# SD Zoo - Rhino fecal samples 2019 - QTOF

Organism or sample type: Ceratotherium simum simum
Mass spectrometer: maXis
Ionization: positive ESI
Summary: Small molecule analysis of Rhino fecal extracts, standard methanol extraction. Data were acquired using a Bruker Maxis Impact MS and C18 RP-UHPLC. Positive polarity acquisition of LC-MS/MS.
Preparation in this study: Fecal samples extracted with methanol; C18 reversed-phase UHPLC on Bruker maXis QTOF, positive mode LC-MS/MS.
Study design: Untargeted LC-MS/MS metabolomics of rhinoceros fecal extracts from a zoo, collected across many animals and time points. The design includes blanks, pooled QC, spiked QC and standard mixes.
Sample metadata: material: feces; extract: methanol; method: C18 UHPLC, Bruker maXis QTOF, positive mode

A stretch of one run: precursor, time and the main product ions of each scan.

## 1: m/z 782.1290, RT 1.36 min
144.0811	999
145.0846	135
161.1081	178
622.0289	233
623.0282	23

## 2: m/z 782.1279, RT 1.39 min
144.0811	999
145.0846	88
161.1083	118
622.0305	173
623.0353	27

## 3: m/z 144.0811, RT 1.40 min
91.0550	442
103.0545	141
115.0554	773
116.0613	176
117.0589	466
118.0726	112
127.0543	213
128.0494	886
142.0657	100
144.0801	999

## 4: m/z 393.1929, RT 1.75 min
146.0609	620
172.0757	164
230.1395	141
231.1148	192
275.0820	137
288.0914	276
289.0940	153
317.1290	999
318.1327	190
376.1717	173

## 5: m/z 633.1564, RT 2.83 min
110.0712	201
138.0627	84
194.0381	999
195.0440	78
196.0327	106
201.0868	72
245.1137	75
346.1358	135
576.6356	202
577.1285	122

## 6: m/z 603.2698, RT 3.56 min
227.0599	217
245.0700	389
246.0738	33
263.0810	652
264.0846	65
281.0907	43
415.1645	999
416.1679	205
417.1691	43
433.1742	56

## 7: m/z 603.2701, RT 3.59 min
227.0592	207
245.0709	362
246.0724	33
263.0809	606
264.0834	64
281.0937	35
415.1648	999
416.1695	178
417.1713	43
433.1764	79

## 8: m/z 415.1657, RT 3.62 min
123.0427	82
147.0804	90
153.0215	81
209.0502	145
227.0608	570
245.0706	999
246.0700	119
263.0819	842
412.2638	85
415.1684	93

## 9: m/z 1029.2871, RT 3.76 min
166.0866	31
343.0889	33
369.0654	278
370.0679	47
387.0769	803
388.0791	197
405.0849	34
699.1758	999
700.1798	413
701.1797	81

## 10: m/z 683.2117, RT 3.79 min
339.1427	47
339.1805	49
353.0998	999
353.1520	50
354.1030	150
365.1895	45
367.2115	117
383.2031	79
385.2157	49
387.0753	49

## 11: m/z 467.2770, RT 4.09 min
110.0723	98
111.0566	372
123.0444	93
156.0792	101
157.0620	999
158.0631	85
300.1832	79
464.2978	109
465.2583	154
467.2773	558

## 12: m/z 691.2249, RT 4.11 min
133.0658	112
269.0953	187
287.1025	253
317.1129	116
347.2603	117
349.1993	138
365.1922	389
367.2090	999
368.2185	266
369.2232	221

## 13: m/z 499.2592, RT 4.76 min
251.0976	71
269.1072	415
270.1101	53
287.1180	611
288.1212	70
305.1283	999
306.1324	149
307.1303	29
323.1367	103
499.2584	142

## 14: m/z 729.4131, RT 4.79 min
269.1077	95
287.1192	131
305.1284	515
306.1312	53
323.1374	61
499.2594	999
500.2637	258
501.2645	46
517.2700	47

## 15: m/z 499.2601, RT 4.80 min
251.0945	106
267.1218	58
269.1080	410
270.1089	64
287.1175	758
288.1219	72
305.1294	999
306.1307	179
323.1377	132
499.2646	118

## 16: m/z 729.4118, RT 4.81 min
269.1073	85
287.1194	168
305.1286	646
306.1347	62
323.1425	82
349.1985	51
351.2166	62
367.2467	57
499.2587	999
500.2632	264

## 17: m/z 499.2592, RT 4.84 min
251.1008	106
269.1076	243
270.1165	106
287.1183	773
288.1190	99
305.1294	999
306.1333	183
496.3098	73
497.2987	72
499.2635	92

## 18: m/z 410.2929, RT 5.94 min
102.0559	32
130.0522	43
148.0640	55
155.0125	33
238.2545	999
239.2572	143
256.2653	296
257.2669	42
336.2369	55
392.2559	64

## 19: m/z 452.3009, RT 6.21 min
81.0725	108
104.1081	97
121.0983	108
130.0893	97
152.0339	162
193.0850	99
195.1014	100
265.1031	106
267.1193	130
452.2987	999

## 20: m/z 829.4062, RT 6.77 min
123.0435	77
133.0871	55
175.0990	42
177.1144	47
181.0852	47
195.1012	51
295.1502	46
369.1933	52
729.4862	35
829.4035	999

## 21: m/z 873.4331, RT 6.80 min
105.0699	71
111.0816	68
123.0424	93
147.0818	73
195.1047	60
253.1455	58
271.1169	62
369.1854	65
870.4645	65
873.4279	999

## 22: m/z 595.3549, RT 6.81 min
121.0666	152
123.0453	175
133.0874	221
137.0598	126
177.0920	135
247.2091	135
407.2068	156
451.2332	172
593.6785	131
595.3527	999

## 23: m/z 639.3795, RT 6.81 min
89.0619	85
137.0602	95
253.1043	71
319.2362	77
595.3505	90
636.3517	100
637.3732	125
637.4440	122
637.7065	73
639.3807	999

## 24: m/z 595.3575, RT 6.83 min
89.0612	75
121.0659	88
123.0436	101
133.0873	134
177.1145	95
295.1527	76
451.2349	75
593.3323	100
593.6775	74
595.3514	999

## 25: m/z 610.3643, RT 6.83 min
121.0672	146
133.0876	220
177.1112	147
251.1285	122
523.2772	126
541.2769	171
551.2737	178
573.3402	195
580.6769	121
610.3605	999

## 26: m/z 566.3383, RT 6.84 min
89.0618	265
121.0656	148
123.0438	143
133.0878	200
177.1155	206
407.2077	135
495.2532	159
563.9968	213
564.3243	149
566.3348	999

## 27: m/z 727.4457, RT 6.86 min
89.0618	30
124.0830	21
133.0869	84
144.0778	19
177.1152	24
247.2086	33
291.2325	30
407.2099	20
683.9142	27
727.4385	999

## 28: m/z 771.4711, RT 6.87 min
89.0621	34
133.0871	69
177.1125	30
183.0653	21
247.2083	30
291.2354	37
727.4380	27
727.9400	24
768.4545	21
771.4665	999

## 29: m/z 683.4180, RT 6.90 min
89.0622	29
121.0655	23
133.0887	29
177.1183	19
181.0858	34
197.0796	19
247.2079	22
255.1243	20
385.1881	26
683.4156	999

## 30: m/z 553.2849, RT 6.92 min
121.0658	48
123.0434	54
523.2802	164
524.2780	75
525.2958	70
535.2776	45
551.2681	149
551.3354	451
551.6641	52
553.2859	999

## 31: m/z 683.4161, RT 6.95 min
89.0610	47
123.0426	36
133.0863	45
181.0860	40
197.0813	43
209.0832	34
247.2115	49
255.1225	35
385.1827	62
683.4144	999

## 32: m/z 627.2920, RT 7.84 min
468.2542	122
538.2593	105
540.2766	565
541.2803	169
567.2644	349
568.2704	159
583.2946	122
624.0372	215
625.2728	150
627.2855	999

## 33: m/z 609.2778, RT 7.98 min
123.0441	144
531.2407	217
550.2607	106
559.2411	278
560.2419	156
561.2542	95
591.2615	330
592.2773	187
593.2804	187
609.2742	999

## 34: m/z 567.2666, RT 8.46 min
123.0439	93
137.0591	106
295.1514	87
327.3339	85
505.2634	234
506.2649	97
523.2749	232
539.2673	100
565.2448	198
567.2633	999

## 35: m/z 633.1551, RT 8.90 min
123.0413	395
181.0868	206
195.1032	166
197.0803	153
209.0810	221
237.1125	205
255.1214	340
295.1537	157
329.1572	240
633.1544	999

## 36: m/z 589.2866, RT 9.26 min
123.0421	383
137.0597	197
181.0852	345
195.1012	206
197.0792	313
255.1220	252
267.1216	175
329.1586	280
587.4644	272
587.5499	999

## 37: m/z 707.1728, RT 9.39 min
123.0428	144
181.0831	121
195.1007	122
197.0795	148
209.0779	121
237.1096	152
255.1194	118
329.1597	126
387.2018	136
707.1701	999

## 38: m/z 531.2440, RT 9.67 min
123.0426	999
137.0583	663
181.0835	463
193.0862	297
195.1002	330
197.0802	516
209.0791	380
255.1198	451
267.1228	302
271.1172	282

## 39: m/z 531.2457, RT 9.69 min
123.0431	999
137.0579	454
181.0849	525
195.0994	225
197.0800	632
211.0956	228
237.1110	223
253.1046	219
255.1223	593
267.1185	262

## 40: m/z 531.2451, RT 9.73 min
123.0427	999
137.0582	585
181.0846	479
195.0994	417
197.0787	472
209.0776	257
211.0970	225
255.1215	499
267.1231	245
529.4225	307

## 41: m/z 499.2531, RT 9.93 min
123.0426	999
137.0571	422
181.0842	521
195.0996	429
197.0783	413
223.0950	327
235.1319	317
237.1113	672
255.1227	439
295.1555	342

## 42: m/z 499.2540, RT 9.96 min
123.0419	999
179.0676	374
181.0856	598
195.1022	512
209.0798	402
223.0941	400
237.1105	576
255.1220	373
267.1223	317
295.1540	338

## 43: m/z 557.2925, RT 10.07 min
123.0428	973
137.0583	490
181.0848	999
195.1000	565
197.0794	436
209.0780	451
235.1309	339
237.1097	431
255.1221	381
555.2731	362

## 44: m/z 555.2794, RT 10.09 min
123.0429	999
137.0582	509
181.0847	733
193.0857	460
195.1005	641
197.0805	584
237.1115	508
251.1277	399
295.1544	416
553.2987	375

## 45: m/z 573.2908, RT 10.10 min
123.0424	999
137.0577	434
181.0843	528
195.1011	279
197.0796	675
209.0776	352
237.1098	288
255.1211	416
329.1564	331
571.4672	253

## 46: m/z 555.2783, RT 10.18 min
123.0427	999
137.0587	374
181.0843	578
195.0996	565
197.0795	317
209.0790	324
221.1175	363
235.1315	383
237.1116	585
295.1529	433

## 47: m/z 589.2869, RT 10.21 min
123.0425	999
137.0582	591
181.0850	601
195.0998	367
197.0779	642
211.0956	424
255.1209	569
269.1378	348
329.1572	678
587.4573	351

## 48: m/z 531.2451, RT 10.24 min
123.0428	999
137.0587	582
179.0697	315
181.0839	413
183.0632	282
195.1016	305
197.0791	609
209.0796	352
223.0950	261
255.1210	419

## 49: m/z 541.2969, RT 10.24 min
123.0422	999
137.0583	347
181.0847	663
195.1015	370
209.0790	652
223.0950	410
237.1116	491
295.1526	571
539.2803	323
541.2980	323

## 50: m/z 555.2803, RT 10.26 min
123.0430	999
137.0589	359
179.0705	410
181.0848	610
195.0980	685
197.0793	425
209.0797	478
237.1106	728
295.1531	425
311.1468	341

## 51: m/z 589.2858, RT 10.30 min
123.0428	999
137.0579	689
181.0848	697
193.0843	333
195.1013	507
197.0795	547
209.0799	357
237.1112	488
255.1216	631
329.1585	636

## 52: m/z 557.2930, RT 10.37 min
123.0423	999
137.0577	572
181.0839	864
195.1000	598
197.0792	520
209.0780	442
237.1101	696
255.1212	359
295.1535	347
311.1479	333

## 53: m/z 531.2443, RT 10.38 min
123.0423	999
137.0584	485
181.0841	299
193.0841	321
197.0810	414
211.0946	268
237.1109	305
255.1203	649
267.1197	281
529.4523	291

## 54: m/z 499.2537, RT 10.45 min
123.0425	999
137.0576	393
179.0707	486
181.0843	849
195.1000	532
223.0946	413
235.1306	357
237.1117	870
255.1223	569
295.1504	363

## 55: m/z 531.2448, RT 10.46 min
123.0421	999
137.0572	616
181.0834	500
195.1003	357
197.0810	726
209.0800	563
211.0956	310
251.1267	389
255.1212	635
329.1594	310

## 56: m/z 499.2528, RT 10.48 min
123.0429	999
137.0585	406
181.0833	664
193.0845	579
197.0794	579
209.0793	475
223.0952	401
237.1105	679
255.1214	423
295.1524	435

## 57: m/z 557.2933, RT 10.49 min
123.0418	999
137.0578	599
181.0841	972
195.0990	382
197.0790	462
209.0785	456
237.1116	798
251.1261	457
255.1225	500
311.1485	352

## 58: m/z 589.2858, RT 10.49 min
123.0428	999
137.0581	552
181.0845	841
193.0842	374
195.1010	424
197.0796	937
237.1128	375
251.1273	289
255.1213	588
329.1589	506

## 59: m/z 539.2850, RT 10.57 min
123.0429	999
137.0585	447
181.0847	659
193.0842	577
195.1007	478
197.0791	432
209.0804	444
237.1123	704
295.1498	472
539.2836	411

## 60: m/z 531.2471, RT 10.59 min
123.0424	999
137.0578	881
181.0841	501
183.0649	304
197.0790	658
209.0796	445
211.0961	346
237.1102	301
255.1216	646
267.1215	390

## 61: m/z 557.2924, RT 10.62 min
123.0426	975
137.0587	486
181.0848	999
195.0998	662
209.0792	562
223.0951	586
237.1109	857
255.1225	600
295.1514	515
557.2949	545

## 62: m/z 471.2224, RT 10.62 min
123.0426	999
181.0837	640
193.0838	297
197.0802	240
209.0798	759
223.0959	275
237.1110	366
255.1201	288
267.1237	435
281.1372	261

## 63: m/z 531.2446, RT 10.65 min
123.0427	999
137.0585	433
181.0838	357
195.1018	214
197.0804	427
209.0787	364
211.0940	225
255.1225	476
267.1194	287
529.4104	216

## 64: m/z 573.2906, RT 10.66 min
123.0428	999
137.0582	657
181.0843	798
195.1001	547
197.0788	591
209.0780	432
223.0954	453
237.1115	571
255.1200	648
329.1571	640

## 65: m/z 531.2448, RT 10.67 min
123.0429	999
137.0592	333
181.0853	446
193.0851	301
195.0994	341
197.0798	847
211.0946	344
237.1116	333
255.1217	703
267.1227	277

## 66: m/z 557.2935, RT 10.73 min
123.0431	999
137.0587	492
179.0698	317
181.0850	553
195.0992	388
197.0790	353
209.0794	497
237.1136	407
255.1230	315
295.1525	423

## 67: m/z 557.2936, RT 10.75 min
123.0424	999
181.0844	906
195.0995	598
197.0793	507
209.0789	429
223.0944	481
237.1111	568
251.1276	582
255.1212	458
295.1539	501

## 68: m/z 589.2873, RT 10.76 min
123.0425	999
137.0572	583
181.0854	674
195.1001	380
197.0794	629
209.0804	419
211.0964	430
237.1117	508
255.1227	533
329.1572	539

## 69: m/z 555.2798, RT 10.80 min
123.0428	999
137.0580	449
177.0890	308
181.0841	771
193.0851	394
195.0998	438
197.0797	358
223.0955	382
237.1113	533
311.1455	377

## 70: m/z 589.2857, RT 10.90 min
123.0426	999
137.0585	731
179.0684	426
181.0863	549
193.0829	347
195.1009	667
197.0791	832
209.0806	359
255.1201	675
329.1571	618

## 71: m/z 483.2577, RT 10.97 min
123.0431	999
179.0685	396
181.0842	715
195.0999	413
209.0792	444
223.0970	365
235.1310	399
237.1095	952
295.1512	533
483.2547	422

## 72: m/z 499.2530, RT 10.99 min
123.0430	999
137.0584	549
179.1051	490
181.0833	644
193.0845	484
195.0992	587
223.0962	463
237.1115	937
255.1204	497
295.1539	467

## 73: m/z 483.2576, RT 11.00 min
123.0429	807
179.0682	469
181.0849	888
193.0835	416
195.1009	461
209.0797	477
237.1115	999
295.1512	678
353.1949	443
483.2535	427

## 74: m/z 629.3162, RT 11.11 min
123.0428	808
137.0590	845
181.0842	619
195.1006	613
197.0781	601
209.0801	539
237.1115	754
255.1209	580
295.1540	535
329.1578	999

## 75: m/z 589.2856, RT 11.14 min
123.0423	999
137.0578	539
181.0839	407
193.0842	330
195.1021	261
197.0796	591
237.1106	355
255.1211	383
311.1481	274
329.1602	694

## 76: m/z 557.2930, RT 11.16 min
123.0421	999
137.0590	437
181.0839	754
195.1010	553
197.0784	506
209.0798	433
237.1089	753
255.1205	508
295.1533	512
557.2903	565

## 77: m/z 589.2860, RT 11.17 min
123.0423	999
137.0574	541
181.0849	588
195.0991	535
197.0791	611
209.0800	388
211.0934	335
237.1111	305
255.1226	625
329.1588	599

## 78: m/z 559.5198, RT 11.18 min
123.0426	96
181.0847	98
195.1000	75
197.0792	53
209.0799	74
211.0944	46
223.0944	47
237.1107	88
255.1219	52
559.5184	999

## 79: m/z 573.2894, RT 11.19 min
123.0427	999
137.0587	377
181.0846	661
193.0839	399
195.0990	516
197.0789	481
237.1117	699
255.1204	656
295.1536	431
329.1568	518

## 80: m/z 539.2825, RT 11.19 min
123.0430	254
179.0695	137
181.0848	210
195.1003	164
237.1099	209
281.2968	153
282.2807	999
283.2824	246
295.1520	111
299.3064	183

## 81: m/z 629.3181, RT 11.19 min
123.0426	999
137.0571	484
181.0831	606
195.0991	448
197.0782	664
209.0802	362
237.1107	590
253.1060	374
255.1221	409
329.1586	708

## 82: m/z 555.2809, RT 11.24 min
123.0425	999
137.0581	322
179.0685	349
181.0846	709
195.0993	428
197.0787	425
209.0781	348
235.1337	325
237.1089	593
295.1536	328

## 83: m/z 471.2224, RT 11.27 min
123.0426	999
137.0572	403
181.0846	483
209.0787	641
237.1104	262
251.1249	263
255.1209	285
267.1219	420
281.1357	386
469.2408	335

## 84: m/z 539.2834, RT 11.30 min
123.0429	244
181.0849	143
195.1001	164
197.0793	126
235.1334	113
237.1109	163
281.2973	160
282.2805	999
283.2836	248
299.3071	216

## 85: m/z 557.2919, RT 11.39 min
123.0428	999
137.0575	424
181.0845	900
195.0994	725
197.0780	410
223.0947	443
235.1320	450
237.1093	486
255.1209	516
295.1512	486

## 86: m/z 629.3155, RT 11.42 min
123.0424	999
137.0567	451
181.0847	745
195.1003	575
197.0790	584
209.0808	485
237.1092	505
255.1221	423
295.1526	514
329.1585	719

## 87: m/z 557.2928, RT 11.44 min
123.0423	999
137.0578	475
179.0682	513
181.0842	894
195.0997	579
197.0795	581
223.0944	511
235.1310	502
237.1104	943
295.1531	682

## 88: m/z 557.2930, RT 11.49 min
123.0429	999
137.0577	428
179.0681	406
181.0854	573
195.0989	487
197.0794	460
209.0789	431
237.1112	646
295.1530	484
557.2939	390

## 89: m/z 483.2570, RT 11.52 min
123.0427	984
137.0575	381
179.0680	355
181.0855	747
195.1009	422
209.0782	342
223.0945	342
237.1110	999
295.1520	373
483.2617	466

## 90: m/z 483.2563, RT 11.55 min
123.0427	999
179.0681	457
179.1052	322
181.0849	570
195.1001	345
209.0795	469
223.0945	485
237.1108	761
295.1499	400
483.2555	317

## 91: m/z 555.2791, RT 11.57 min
121.0633	444
123.0428	999
137.0573	588
179.0683	494
181.0847	704
197.0793	505
209.0789	471
237.1105	756
255.1213	583
295.1547	465

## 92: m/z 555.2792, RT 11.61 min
123.0418	999
137.0577	412
181.0836	565
193.0831	389
195.0994	589
197.0793	477
209.0802	353
221.1163	307
237.1108	427
553.2993	310

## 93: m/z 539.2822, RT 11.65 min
123.0430	999
179.0675	434
181.0836	609
195.1016	385
209.0784	440
221.1159	348
237.1112	791
282.2801	338
293.1383	325
295.1530	412

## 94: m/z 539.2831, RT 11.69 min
123.0423	999
179.0681	370
181.0840	735
197.0795	355
209.0790	515
223.0936	486
237.1092	680
251.1267	402
295.1518	430
351.1775	394

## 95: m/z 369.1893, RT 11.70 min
121.0641	360
123.0422	860
179.0700	713
181.0832	522
183.0637	720
209.0792	521
223.0960	419
237.1099	999
367.1740	383
369.1880	566

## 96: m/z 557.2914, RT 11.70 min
123.0427	999
137.0587	401
181.0833	928
193.0849	318
195.0989	471
197.0791	428
209.0773	346
223.0937	347
235.1311	367
237.1111	442

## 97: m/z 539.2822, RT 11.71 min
123.0417	950
181.0840	999
193.0831	509
195.0997	636
223.0951	369
235.1317	755
237.1108	702
295.1540	495
537.2684	434
539.2860	515

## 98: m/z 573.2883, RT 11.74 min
123.0424	999
137.0582	623
181.0836	672
195.0986	453
197.0797	620
237.1109	578
255.1215	597
269.1361	302
329.1556	369
573.2887	324

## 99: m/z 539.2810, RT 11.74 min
123.0423	999
137.0572	351
181.0836	577
209.0797	411
223.0936	381
237.1115	626
255.1206	359
293.1365	469
295.1530	450
537.3013	364

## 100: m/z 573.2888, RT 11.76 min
123.0418	999
137.0569	509
181.0844	955
183.0633	513
195.0995	537
197.0793	802
237.1096	615
255.1219	856
295.1528	459
329.1568	619
